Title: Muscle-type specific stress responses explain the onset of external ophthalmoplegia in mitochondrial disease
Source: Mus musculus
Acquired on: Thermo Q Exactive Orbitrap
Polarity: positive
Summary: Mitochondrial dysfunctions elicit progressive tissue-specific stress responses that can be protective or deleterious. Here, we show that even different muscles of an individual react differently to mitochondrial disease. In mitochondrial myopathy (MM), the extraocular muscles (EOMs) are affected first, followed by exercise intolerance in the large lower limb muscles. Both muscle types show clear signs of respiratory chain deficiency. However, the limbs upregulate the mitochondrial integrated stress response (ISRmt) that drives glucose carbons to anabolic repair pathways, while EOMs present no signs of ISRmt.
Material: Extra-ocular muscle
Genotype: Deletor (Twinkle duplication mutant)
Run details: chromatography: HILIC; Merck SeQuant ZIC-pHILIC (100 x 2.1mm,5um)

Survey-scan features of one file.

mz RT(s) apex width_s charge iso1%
278.248 142 1.2e6 21 - -
372.347 142 1.2e6 21 1 30
338.217 142 1.1e6 17 - -
302.269 142 1.1e6 31 - -
304.212 142 1.1e6 20 - -
392.337 142 1.0e6 19 - -
286.238 142 9.6e5 19 - -
281.211 142 9.4e5 21 - -
320.207 142 9.4e5 20 - -
269.175 142 8.9e5 21 - -
377.345 142 8.1e5 31 - -
225.185 142 7.9e5 28 - -
241.216 142 7.7e5 24 - -
239.200 142 7.2e5 26 - -
265.253 142 7.2e5 24 - -
480.353 142 7.0e5 19 - -
353.233 142 6.8e5 10 - -
331.204 142 6.6e5 9 - -
334.310 142 5.8e5 24 - -
324.202 142 5.5e5 14 - -
279.195 142 5.5e5 17 - -
300.253 142 5.5e5 19 - -
344.222 142 5.4e5 21 - -
326.268 142 5.4e5 21 - -
265.216 142 5.3e5 21 - -
299.185 142 5.2e5 14 - -
335.222 142 5.0e5 19 - -
463.327 142 4.4e5 12 - -
323.185 142 4.1e5 14 - -
314.233 142 4.0e5 15 - -
312.225 142 4.0e5 13 - -
283.154 142 3.8e5 20 - -
308.280 142 3.4e5 9 - -
243.159 143 1.9e6 20 - -
348.202 143 1.9e6 20 - -
287.109 143 1.2e6 14 - -
223.169 143 9.2e5 22 - -
347.279 143 8.4e5 16 - -
341.232 143 8.4e5 24 - -
281.175 143 7.2e5 19 - -
300.700 143 6.7e5 27 - -
527.296 143 5.9e5 12 - -
343.133 143 5.8e5 19 - -
221.154 143 5.6e5 26 - -
250.165 143 5.6e5 16 - -
325.201 143 5.4e5 16 - -
290.233 143 5.4e5 17 - -
348.274 143 5.2e5 23 - -
284.186 143 4.7e5 19 - -
443.301 143 4.4e5 15 - -
254.248 143 4.0e5 7 - -
329.154 143 3.6e5 12 - -
472.291 143 3.6e5 9 - -
289.237 143 3.6e5 7 - -
239.164 144 1.3e6 19 - -
294.243 144 9.7e5 21 - -
258.243 144 8.4e5 22 - -
404.228 144 6.8e5 17 - -
276.217 144 5.7e5 31 - -
362.254 144 5.2e5 17 - -
292.227 144 5.0e5 20 - -
146.081 144 4.6e5 12 - -
287.185 144 3.9e5 19 - -
225.148 145 1.8e6 21 - -
233.138 145 1.7e6 16 - -
259.154 145 1.6e6 17 - -
258.170 145 1.5e6 17 - -
360.238 145 1.4e6 24 - -
258.206 145 1.0e6 27 - -
247.154 145 9.7e5 16 - -
288.181 145 9.6e5 19 - -
219.174 145 8.9e5 43 - -
227.201 145 8.6e5 19 - -
229.180 145 8.1e5 22 - -
338.232 145 6.9e5 20 - -
257.138 145 6.4e5 26 - -
502.293 145 5.0e5 10 - -
267.268 145 4.3e5 21 - -
261.170 145 4.0e5 23 - -
177.127 145 4.0e5 7 - -
334.223 145 3.9e5 10 - -
235.133 145 3.7e5 7 - -
244.227 146 2.1e6 23 - -
318.191 146 2.0e6 22 - -
227.128 146 1.7e6 29 - -
526.293 146 1.6e6 17 - -
384.296 146 1.2e6 14 - -
252.181 146 1.2e6 12 - -
201.149 146 1.1e6 27 - -
306.191 146 9.3e5 23 - -
249.170 146 8.4e5 17 - -
203.128 146 8.1e5 30 - -
277.164 146 6.8e5 17 - -
213.185 146 6.7e5 24 - -
306.206 146 6.6e5 28 - -
271.154 146 6.6e5 23 - -
332.207 146 6.4e5 23 - -
237.148 146 6.3e5 28 - -
223.133 146 6.3e5 26 - -
423.274 146 6.2e5 21 - -
